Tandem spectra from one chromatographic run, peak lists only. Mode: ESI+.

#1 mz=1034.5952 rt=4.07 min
m/z (Th),Abundance
462.2665,100.0
480.2771,52.3
498.2877,37.3
463.2701,33.7
481.2803,16.8
516.2985,15.8
499.2912,12.2
337.2520,11.6
464.2682,9.5
1031.5891,9.4
1032.5919,6.0
517.3010,5.1
482.2785,4.8
500.2886,3.6
338.2554,3.3

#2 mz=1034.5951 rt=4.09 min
m/z (Th),Abundance
462.2665,100.0
480.2770,45.9
498.2875,34.4
463.2697,33.0
516.2983,18.2
481.2804,15.1
337.2518,12.3
499.2911,10.8
464.2682,9.9
1031.5885,8.4
517.3016,5.9
1032.5930,5.4
482.2787,4.4
338.2553,3.6
500.2896,3.2

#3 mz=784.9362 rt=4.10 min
m/z (Th),Abundance
538.2796,100.0
462.2664,78.7
539.2839,29.0
480.2776,26.5
463.2701,22.9
520.2689,20.6
498.2878,19.4
337.2524,15.8
540.2814,10.5
516.2966,9.4
481.2803,8.4
413.2634,7.7
464.2685,6.8
502.2597,6.7
499.2898,5.3
521.2708,5.2
484.2478,4.8
208.0643,3.9
517.3028,3.7
482.2815,3.3

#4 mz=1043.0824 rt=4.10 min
m/z (Th),Abundance
538.2803,100.0
498.2875,69.1
462.2669,64.5
516.2987,63.6
480.2768,50.9
1031.5892,45.6
1032.5901,29.0
539.2842,27.7
499.2913,20.2
463.2709,19.6
517.3015,16.8
481.2821,16.3
1033.5873,11.9
540.2852,8.2
464.2677,7.2
520.2705,6.7
518.3004,6.3
500.2887,5.9
1034.5897,5.0
337.2558,4.7
482.2766,3.9

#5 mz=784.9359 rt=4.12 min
m/z (Th),Abundance
538.2805,100.0
462.2666,79.9
539.2850,28.4
480.2763,26.2
463.2691,24.3
498.2878,21.2
520.2696,20.3
337.2520,15.7
516.2968,10.0
540.2834,8.8
502.2589,8.1
481.2819,7.9
499.2902,6.5
413.2671,6.3
208.0633,6.3
464.2670,5.8
521.2739,4.9
517.3007,4.3
484.2499,3.7
338.2561,3.3
482.2780,3.1

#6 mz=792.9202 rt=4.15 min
m/z (Th),Abundance
462.2659,100.0
463.2697,33.1
480.2762,31.0
498.2876,23.7
337.2516,18.0
516.2962,15.8
538.2805,11.8
481.2802,10.3
499.2900,8.4
464.2677,8.2
517.3004,6.4
338.2563,5.8
500.2142,5.6
208.0625,4.7
554.2466,3.7
482.2796,3.5
518.2242,3.4
319.2396,3.1
500.2869,3.0

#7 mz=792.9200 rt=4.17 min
m/z (Th),Abundance
462.2664,100.0
480.2763,31.8
463.2697,27.6
498.2874,22.5
337.2519,19.5
516.2993,17.9
538.2809,14.1
481.2806,13.2
464.2696,9.4
499.2906,8.2
208.0641,7.6
338.2544,7.0
500.2137,5.7
560.2599,4.6
517.3034,4.0
539.2806,3.1
319.2426,3.0

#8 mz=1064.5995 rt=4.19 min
m/z (Th),Abundance
462.2673,100.0
480.2768,39.9
498.2881,36.2
516.2979,35.5
463.2706,29.3
337.2515,15.3
481.2795,12.5
517.3017,10.9
464.2697,9.7
499.2906,9.7
538.2807,7.7
208.0645,5.1
482.2798,4.7
338.2562,4.2
518.3025,3.7
500.2919,3.7
984.6418,3.5

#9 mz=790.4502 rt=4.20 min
m/z (Th),Abundance
462.2664,100.0
480.2787,31.7
498.2869,27.2
516.2978,24.8
463.2698,24.3
337.2528,20.3
481.2812,9.2
464.2696,9.0
208.0639,8.3
499.2896,7.9
517.3016,7.5
538.2806,7.2
338.2567,3.9
500.2098,3.4
518.2960,3.2
500.2902,3.2

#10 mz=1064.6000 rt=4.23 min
m/z (Th),Abundance
462.2656,100.0
516.2980,50.0
463.2680,31.6
498.2887,29.8
480.2803,21.8
538.2819,21.3
337.2523,17.3
517.3043,15.8
208.0643,12.2
464.2669,8.2
481.2810,7.6
499.2930,6.5
560.2618,6.5
539.2853,5.9
518.2983,5.6
520.2595,3.6
540.2827,3.3
500.2141,3.3

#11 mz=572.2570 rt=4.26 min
m/z (Th),Abundance
491.3352,100.0
473.3239,57.7
516.1864,34.6
492.3328,21.6
572.2569,17.5
534.1890,14.6
462.2637,14.1
518.2977,13.6
554.2433,11.4
517.1897,11.3
501.2797,9.5
500.2827,8.8
248.0949,8.2
519.3264,7.8
265.1943,7.7
474.3338,7.6
208.0644,7.2
281.1208,7.1
520.2996,7.1
211.1466,6.8
199.1412,5.9
518.1789,5.8

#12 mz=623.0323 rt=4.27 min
m/z (Th),Abundance
623.0319,100.0
540.0059,97.0
477.9892,39.6
558.0174,33.8
393.9697,21.6
475.9937,21.5
455.9867,19.2
413.9762,15.6
415.9729,14.8
331.9535,12.1
541.0081,11.1
351.9589,9.0
289.9422,6.6
457.9829,5.3
478.9887,5.0
373.9643,4.7
269.9357,4.6
395.9700,4.5
125.9912,3.7
287.9494,3.6

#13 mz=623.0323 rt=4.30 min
m/z (Th),Abundance
623.0323,100.0
540.0058,99.7
477.9891,42.1
558.0167,35.8
393.9699,22.5
475.9940,22.4
455.9871,19.3
413.9763,14.2
415.9724,13.1
541.0093,12.3
331.9547,10.5
351.9613,9.3
289.9431,6.8
457.9845,6.1
269.9380,4.9
395.9685,4.9
329.9594,4.8
478.9885,4.3
353.9541,4.1
373.9622,4.1
290.9268,3.9
287.9485,3.9

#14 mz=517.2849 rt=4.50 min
m/z (Th),Abundance
148.0036,100.0
462.2642,57.2
484.2476,52.7
337.2502,44.5
199.1492,37.6
463.2667,29.8
126.0213,27.8
208.0634,23.9
349.2881,20.3
367.2955,20.0
161.1320,19.0
209.1323,17.3
253.1928,17.3
319.2423,16.3
185.1314,15.6
171.1155,13.0
251.1782,12.9
464.2689,12.8
145.1021,12.6
241.1929,11.5
385.3051,11.3
255.2059,11.2

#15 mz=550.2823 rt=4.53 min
m/z (Th),Abundance
148.0037,100.0
393.2434,28.2
500.2464,16.3
518.2481,15.6
482.2307,13.4
518.2034,13.0
357.2131,12.6
501.2493,11.5
397.3090,11.0
255.2091,9.4
519.2618,9.3
379.2895,8.9
473.3262,8.8
253.1979,7.4
394.2529,7.1
361.2887,6.8
213.1620,6.5
149.0149,6.4
183.1150,6.2
453.3013,6.2
159.1212,5.8
197.1281,5.8

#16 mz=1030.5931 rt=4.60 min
m/z (Th),Abundance
464.2829,100.0
465.2884,28.6
482.2931,15.1
397.3096,10.0
379.2961,9.6
500.3045,7.4
399.3250,7.3
466.2827,7.0
480.2780,7.0
462.2673,6.5
478.2575,5.8
498.2863,5.7
398.3175,5.6
415.3243,5.6
522.2841,5.6
381.3132,5.4
417.3349,5.3
460.2543,4.6
622.0328,4.4
483.3026,4.2
380.3066,3.6
463.2769,3.5

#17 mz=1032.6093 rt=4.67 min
m/z (Th),Abundance
464.2823,100.0
465.2856,26.8
482.2932,22.7
500.3030,22.5
466.2844,7.8
483.2953,6.3
501.3052,5.6
417.3336,3.4
339.2671,3.4

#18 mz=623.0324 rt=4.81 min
m/z (Th),Abundance
623.0312,100.0
540.0056,95.8
477.9893,34.0
558.0162,30.7
475.9930,19.3
393.9699,18.1
455.9874,16.5
413.9766,12.3
415.9729,12.2
541.0065,10.5
331.9558,9.6
351.9605,8.1
289.9431,5.4
457.9804,5.0
559.0184,5.0
353.9558,4.3
395.9652,4.0
478.9865,3.8
291.9383,3.7

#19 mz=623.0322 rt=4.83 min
m/z (Th),Abundance
623.0323,100.0
540.0057,98.1
477.9887,38.1
558.0164,31.9
475.9940,22.9
393.9695,20.4
455.9869,18.9
415.9740,12.8
413.9761,12.3
331.9531,10.8
541.0076,10.4
351.9598,7.9
457.9839,6.2
289.9443,5.9
478.9866,5.1
353.9552,4.6
395.9653,4.6
329.9571,4.5
269.9359,4.2
349.9650,3.8

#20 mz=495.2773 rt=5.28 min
m/z (Th),Abundance
379.2991,100.0
321.2579,70.5
397.3090,47.9
380.3020,26.2
173.0965,25.8
267.1737,23.7
183.1164,15.6
322.2617,15.1
209.1328,13.3
398.3137,13.3
211.1480,12.5
237.1645,12.3
171.1161,10.9
157.1016,10.0
210.1401,9.9
155.0838,9.8
131.0869,9.5
249.1638,8.5
223.1501,8.2
145.1006,7.8
268.1804,7.4
159.1178,7.3

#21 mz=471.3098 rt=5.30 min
m/z (Th),Abundance
471.3060,100.0
184.0681,25.4
251.1456,6.8
151.0471,6.6
223.1531,6.2
167.0390,5.9
268.0874,5.5

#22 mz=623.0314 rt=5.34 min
m/z (Th),Abundance
540.0063,100.0
623.0327,89.0
477.9902,37.1
558.0176,33.3
475.9950,22.9
455.9875,20.9
393.9711,20.3
413.9776,13.9
415.9738,13.2
541.0085,12.3
331.9552,10.8
351.9605,7.4
457.9839,6.3
289.9433,6.1
333.9485,4.7
311.9470,4.7
478.9865,4.4
291.9384,4.3
329.9588,3.7
353.9567,3.6
287.9479,3.5
373.9661,3.5

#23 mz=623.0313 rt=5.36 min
m/z (Th),Abundance
623.0320,100.0
540.0056,98.8
477.9890,40.3
558.0154,30.5
393.9697,22.7
475.9928,22.4
455.9875,17.3
415.9724,15.5
413.9769,13.9
541.0059,12.9
331.9537,11.9
351.9622,8.9
457.9821,7.3
289.9437,6.6
353.9541,4.9
395.9661,4.6
291.9395,4.3
290.9258,4.1
287.9458,3.8

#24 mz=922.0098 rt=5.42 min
m/z (Th),Abundance
922.0108,100.0
282.2785,85.2
283.2809,15.4
300.2881,5.1
252.2681,4.9
789.9910,3.2
264.2716,3.0

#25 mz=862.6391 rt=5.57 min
m/z (Th),Abundance
369.2784,100.0
387.2898,96.8
445.2927,72.8
388.2935,31.9
370.2833,25.9
405.2951,19.1
440.3342,17.7
441.2956,8.2
443.2822,8.0
337.2520,6.6
463.3046,6.0
442.3023,4.7
371.2780,4.2
437.1933,4.2
564.2662,4.2
319.2449,3.9
441.2161,3.7
338.2551,3.1

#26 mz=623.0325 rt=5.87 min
m/z (Th),Abundance
540.0071,100.0
623.0322,98.5
477.9895,38.9
558.0178,31.9
475.9941,25.8
393.9719,23.1
455.9875,18.0
413.9785,12.4
331.9550,12.2
415.9728,11.2
541.0103,10.1
351.9609,9.5
289.9424,7.1
457.9827,5.5
291.9391,4.8
353.9547,4.7
478.9943,4.6
329.9579,4.0
287.9474,4.0
395.9636,4.0
373.9631,3.7
269.9362,3.6

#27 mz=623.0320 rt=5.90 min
m/z (Th),Abundance
623.0323,100.0
540.0059,98.6
477.9888,38.5
558.0177,34.7
393.9716,22.1
475.9946,20.6
455.9887,19.4
413.9778,14.1
415.9747,13.8
541.0101,11.7
331.9542,10.8
351.9603,7.6
289.9436,5.8
457.9845,5.8
478.9894,5.5
353.9544,4.9
395.9661,4.6
559.0196,4.4
269.9365,4.3
290.9271,4.1
391.9762,3.9
291.9364,3.8

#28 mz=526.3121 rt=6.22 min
m/z (Th),Abundance
184.0728,100.0
341.3045,54.9
185.0749,11.4
342.3098,9.5
285.2820,6.2
354.2983,4.4
173.0217,3.2

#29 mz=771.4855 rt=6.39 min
m/z (Th),Abundance
771.4827,100.0
341.3097,2.7
184.0679,2.0
175.0960,2.0
342.3090,1.8
487.2909,1.7
104.1053,1.5
465.2346,1.4
222.0859,1.4
486.3275,1.4
374.2529,1.3
347.2597,1.3

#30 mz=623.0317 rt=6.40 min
m/z (Th),Abundance
540.0064,100.0
623.0315,94.9
477.9889,38.4
558.0162,28.2
475.9948,22.0
393.9707,21.9
455.9871,17.8
413.9760,14.1
415.9718,11.3
541.0107,10.8
331.9539,9.6
351.9595,7.6
457.9836,7.0
289.9425,6.4
283.0200,5.9
341.3056,5.8
478.9864,4.9
287.9477,3.9
443.2524,3.9
373.9647,3.8
353.9554,3.8
290.9291,3.7

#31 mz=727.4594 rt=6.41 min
m/z (Th),Abundance
727.4607,100.0
184.0701,2.1
177.1160,1.5
551.1619,1.2
320.2149,1.2
191.0961,1.1
487.2696,1.1
162.9465,1.1
644.0190,1.1
492.2723,1.1

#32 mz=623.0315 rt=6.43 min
m/z (Th),Abundance
540.0057,100.0
623.0323,90.0
477.9901,38.8
558.0181,32.1
475.9940,28.0
393.9708,21.8
455.9867,21.6
413.9764,13.6
415.9720,13.4
541.0088,12.9
331.9533,12.3
351.9598,9.6
457.9854,5.4
289.9428,5.3
373.9644,5.0
395.9646,4.9
353.9534,4.7
329.9554,4.6
269.9358,4.4
311.9448,4.0
290.9281,4.0
287.9490,3.8

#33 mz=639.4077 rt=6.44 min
m/z (Th),Abundance
639.4081,100.0
184.0733,10.8
104.1047,2.2
134.0251,1.6
215.0907,1.5
473.3023,1.1
391.1970,1.1
341.3008,1.1
547.3438,1.0
255.0807,1.0
347.2839,0.9
293.2305,0.9
349.1718,0.9
385.0234,0.9

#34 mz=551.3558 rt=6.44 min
m/z (Th),Abundance
551.3558,100.0
184.0735,43.2
104.1076,6.1
124.9997,4.1
185.0764,2.5
367.3198,1.4

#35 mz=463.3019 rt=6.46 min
m/z (Th),Abundance
463.3031,100.0
294.3166,11.2
312.3266,3.2
337.1599,2.2
156.0750,2.1
199.0958,1.7
377.1938,1.5
111.0447,1.0
392.2888,0.9
142.0662,0.8
243.1194,0.8
391.2101,0.8
325.2381,0.7
184.0693,0.7
218.0751,0.7
98.9857,0.7
338.1696,0.7
127.0341,0.7
215.0968,0.7
294.2816,0.7
211.1798,0.6
172.9545,0.6

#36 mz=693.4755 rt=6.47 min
m/z (Th),Abundance
693.4754,100.0
184.0746,26.8
153.0969,2.3
97.1015,2.2
133.0865,1.8
622.0193,1.8
125.0603,1.6
239.2337,1.6
185.0789,1.6

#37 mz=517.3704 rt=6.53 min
m/z (Th),Abundance
517.3692,100.0
126.0219,14.4
184.0722,13.0
475.2774,10.8
337.2527,7.3
209.1356,6.9
208.0664,5.1
242.1957,4.9
475.9919,4.8
459.2355,4.5
119.0817,4.5
360.3038,4.3
236.1059,4.1
115.9531,4.0

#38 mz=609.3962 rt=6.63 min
m/z (Th),Abundance
609.3921,100.0
165.0930,14.1
184.0725,8.3
385.1873,8.0
253.0993,7.3
278.9476,6.5
525.0336,6.4
210.0699,6.0
465.2892,6.0
201.1136,5.4
253.1590,5.2

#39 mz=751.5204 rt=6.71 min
m/z (Th),Abundance
751.5157,100.0
184.0696,3.9
133.0846,1.1
578.2760,0.9
478.3536,0.9
115.0778,0.9

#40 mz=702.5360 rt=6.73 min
m/z (Th),Abundance
133.0859,100.0
184.0726,95.9
177.1110,64.1
503.3052,27.5
221.1370,24.7
504.3141,12.6
702.5317,9.8
134.0899,7.3
371.2326,7.1
459.2719,6.5
175.0981,5.6
644.0107,5.5
185.0737,4.9
231.0888,4.5
284.1787,4.4
265.1724,4.2
377.1714,4.0
415.2573,3.8
353.2197,3.6
522.2277,3.6
105.1098,3.5
131.0653,3.4

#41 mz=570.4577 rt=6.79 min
m/z (Th),Abundance
133.0856,100.0
371.2279,56.2
177.1112,44.3
531.2619,13.1
221.1361,12.4
327.2077,10.7
195.1207,8.3
283.1797,6.5
134.0901,5.5
239.1521,5.3
509.2766,5.1
131.0679,4.4
372.2304,4.3
465.2286,3.7
179.1228,3.2
117.0913,3.1
328.2100,3.1

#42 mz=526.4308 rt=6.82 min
m/z (Th),Abundance
184.0721,100.0
133.0856,75.5
327.2010,52.4
341.3037,39.3
177.1113,28.3
185.0764,18.9
319.1110,14.2
328.2104,13.3
104.1095,11.4
134.0859,11.2
195.1214,11.1
524.3693,10.9
105.1089,9.9
342.3208,8.7
375.1751,8.7
239.1471,8.4
354.2991,6.1
125.0028,5.7
446.2742,5.5
240.0691,5.5
309.1873,5.4
402.8574,5.3

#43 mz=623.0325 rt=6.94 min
m/z (Th),Abundance
540.0056,100.0
623.0325,85.7
477.9890,40.5
558.0157,34.3
475.9935,22.0
393.9706,21.1
455.9875,19.3
415.9735,14.9
331.9530,12.1
413.9780,12.1
541.0102,11.0
351.9596,9.5
289.9447,7.4
478.9888,5.2
457.9840,4.9
333.9498,4.7
287.9510,4.6
373.9626,4.5
353.9531,4.0
291.9413,3.9
559.0167,3.6
269.9371,3.5

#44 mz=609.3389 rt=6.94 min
m/z (Th),Abundance
609.3430,100.0
184.0723,8.6
607.3268,5.4
607.3923,4.6
410.1181,4.0
335.0940,3.6

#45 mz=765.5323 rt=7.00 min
m/z (Th),Abundance
765.5341,100.0
184.0766,7.1
627.5362,3.6
437.1916,2.4
623.4989,2.1
151.0825,1.7
625.5290,1.7
341.2999,1.6
203.1793,1.5

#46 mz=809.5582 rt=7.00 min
m/z (Th),Abundance
809.5595,100.0
184.0744,76.0
464.2770,4.4
622.0524,4.1
533.3540,3.5
241.0887,3.4
455.2309,3.4

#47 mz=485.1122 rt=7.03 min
m/z (Th),Abundance
485.1128,100.0
225.0418,12.8
225.0585,11.5
301.0609,10.6
224.0673,9.7
300.0618,7.8
184.0720,7.6
299.0633,7.0
227.0393,6.3
226.0568,5.0
148.0066,4.8
302.0609,4.7
287.0054,3.6
223.0678,3.4
147.1163,3.3
207.0278,3.2
483.2909,3.2

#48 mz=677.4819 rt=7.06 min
m/z (Th),Abundance
677.4807,100.0
184.0724,2.3
347.2579,2.3
353.2603,1.0
387.2367,0.9
279.0103,0.8
292.1529,0.8
315.2323,0.8
133.0859,0.7
135.1163,0.7
675.4158,0.6

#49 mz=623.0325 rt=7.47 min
m/z (Th),Abundance
623.0323,100.0
540.0062,91.6
477.9894,34.3
558.0168,27.6
393.9707,22.1
475.9935,21.5
455.9871,17.5
413.9754,13.2
415.9727,12.9
331.9544,10.4
541.0075,10.3
351.9600,9.3
289.9437,6.9
457.9834,6.5
478.9847,6.4
353.9563,5.2
290.9269,5.1
395.9672,5.0
125.9918,4.5
291.9401,3.9
333.9475,3.9
559.0177,3.7

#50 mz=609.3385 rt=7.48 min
m/z (Th),Abundance
609.3380,100.0
607.3374,13.5
283.2608,11.6
184.0706,9.7
185.0713,8.2
255.2298,7.7
203.0100,5.5

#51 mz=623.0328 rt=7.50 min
m/z (Th),Abundance
540.0056,100.0
623.0324,95.4
477.9883,38.0
558.0170,33.9
475.9916,21.7
393.9699,19.8
455.9873,19.0
415.9730,13.5
413.9763,13.2
541.0112,10.5
331.9536,10.1
351.9588,7.9
287.9471,5.6
289.9434,5.6
457.9797,5.5
290.9268,4.7
353.9573,4.6
478.9847,4.3
291.9373,4.3
274.9314,3.9
329.9591,3.9
373.9606,3.5

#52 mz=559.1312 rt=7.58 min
m/z (Th),Abundance
559.1299,100.0
301.0594,12.2
225.0425,11.9
299.0648,9.1
227.0426,7.3
223.0660,7.2
357.0639,6.6
358.0650,6.5
287.0086,5.4
355.0696,4.4
226.0455,4.3
303.0252,3.7
224.0629,3.4
356.0728,3.4
283.0470,3.2
286.0118,3.1
300.0666,2.9
285.0194,2.8
303.0707,2.7
184.0745,2.6
297.0850,2.3
557.4257,2.3

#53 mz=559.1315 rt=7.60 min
m/z (Th),Abundance
559.1319,100.0
227.0415,10.6
225.0621,10.3
225.0460,8.6
223.0623,8.4
357.0704,8.3
301.0580,7.8
299.0654,6.3
287.0089,5.0
226.0477,4.6
228.0416,3.9
285.0103,3.9
300.0612,3.7
286.0140,3.6
356.0670,3.6
358.0640,3.3
355.0704,3.1
305.0191,3.0
224.0637,3.0
359.0662,2.3
375.0795,2.3
268.9994,1.9

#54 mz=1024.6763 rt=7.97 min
m/z (Th),Abundance
264.2686,100.0
520.5082,94.8
521.5119,37.8
502.4995,19.7
265.2716,17.3
282.2786,13.3
503.5006,7.7
522.5128,5.9
252.2680,5.9
1006.6653,5.4
490.4992,4.6
682.5654,4.3
504.5146,4.1
844.6086,4.1
1007.6669,4.0

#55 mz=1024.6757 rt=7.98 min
m/z (Th),Abundance
264.2685,100.0
520.5074,82.4
521.5113,32.3
265.2719,22.0
502.4993,17.3
282.2782,11.9
252.2677,6.5
503.4996,5.7
1006.6651,4.8
522.5140,4.4
682.5576,3.9
490.4983,3.6
844.6108,3.2
1007.6672,3.1

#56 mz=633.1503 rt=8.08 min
m/z (Th),Abundance
633.1513,100.0
357.0698,18.4
301.0593,10.6
223.0645,10.4
355.0703,10.3
356.0702,10.0
299.0626,9.4
225.0447,9.0
358.0684,8.6
361.0283,7.3
300.0606,6.7
224.0662,6.3
287.0059,5.7
285.0086,4.7
226.0458,4.3
286.0153,4.2
167.0540,3.6
227.0406,3.6
359.0599,3.3
362.0280,3.0
373.0962,2.9
169.0529,2.6

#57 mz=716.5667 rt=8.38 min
m/z (Th),Abundance
264.2673,100.0
184.0743,42.2
252.2684,26.0
265.2696,18.2
282.2769,15.4
518.4885,14.2
520.4980,8.5
506.4837,8.5
536.5008,7.6
253.2712,6.1
266.2824,5.9
272.2572,4.8
138.0536,4.4
537.4972,4.1
273.2590,3.8
211.2025,3.4
185.0714,3.3
340.3701,3.2
144.0684,3.1

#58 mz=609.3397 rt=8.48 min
m/z (Th),Abundance
609.3394,100.0
607.3999,7.4
283.2566,6.1
279.2336,5.4
311.2933,5.1
607.4596,5.0
341.3523,4.5
342.0124,4.1
135.0778,4.0
309.9100,3.9

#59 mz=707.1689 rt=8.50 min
m/z (Th),Abundance
707.1689,100.0
357.0676,15.0
355.0693,11.4
356.0706,9.6
223.0649,9.2
361.0262,8.3
299.0621,8.1
359.0286,6.5
301.0598,6.3
300.0632,6.1
358.0708,5.1
225.0595,5.0
285.0084,4.5
287.0075,4.4
431.0865,4.3
224.0657,3.6
360.0298,3.3
373.0948,3.3
362.0251,3.3
167.0566,3.2
286.0117,2.5
372.1047,2.5

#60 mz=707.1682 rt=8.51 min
m/z (Th),Abundance
707.1688,100.0
357.0684,16.0
355.0710,11.3
299.0641,9.6
223.0640,9.2
356.0709,9.1
361.0255,7.8
300.0647,6.9
359.0285,6.6
301.0593,6.5
285.0086,6.2
360.0290,5.9
224.0638,5.5
225.0570,4.6
373.0929,4.3
358.0688,4.3
287.0075,4.0
362.0256,3.5
375.0815,3.4
431.0844,3.4
167.0562,3.0
286.0139,2.8

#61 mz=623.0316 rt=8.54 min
m/z (Th),Abundance
623.0322,100.0
540.0063,95.0
477.9893,35.2
558.0163,29.2
393.9716,21.2
475.9933,21.1
455.9874,19.2
413.9763,14.0
331.9539,13.0
415.9725,12.2
541.0082,11.6
351.9597,8.9
457.9822,7.6
289.9427,6.6
373.9610,5.2
478.9881,4.9
291.9383,4.4
287.9464,4.4
274.9328,3.8
333.9468,3.8
269.9371,3.7
353.9533,3.7

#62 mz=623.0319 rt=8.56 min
m/z (Th),Abundance
540.0062,100.0
623.0329,92.9
477.9893,42.3
558.0173,35.4
475.9947,22.7
393.9698,21.9
455.9901,19.0
541.0069,13.7
413.9773,12.8
415.9712,12.0
331.9556,10.3
351.9596,9.1
457.9850,6.9
289.9427,5.9
559.0206,5.6
353.9568,5.0
333.9494,5.0
290.9279,4.6
329.9587,4.5
287.9476,4.5
478.9872,4.5
291.9418,4.5

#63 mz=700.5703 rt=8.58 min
m/z (Th),Abundance
184.0732,100.0
339.2914,16.1
264.2671,14.9
173.1369,6.6
359.0322,5.9
355.0757,4.9
299.0605,4.8
223.0547,4.4
249.0788,4.2
511.4117,4.0
303.0219,4.0

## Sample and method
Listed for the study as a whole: Alouatta sara, Amazona leucocephala, apteryx mantelli, Arapaima gigas
MS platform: maXis
Material: gall bladder
Order: charadriiformes
Method: positive ESI, C18, maXis qTOF
Extract: methanol (100%)
Study: BileAcid - AnimalExtracts 88 positive
Accession: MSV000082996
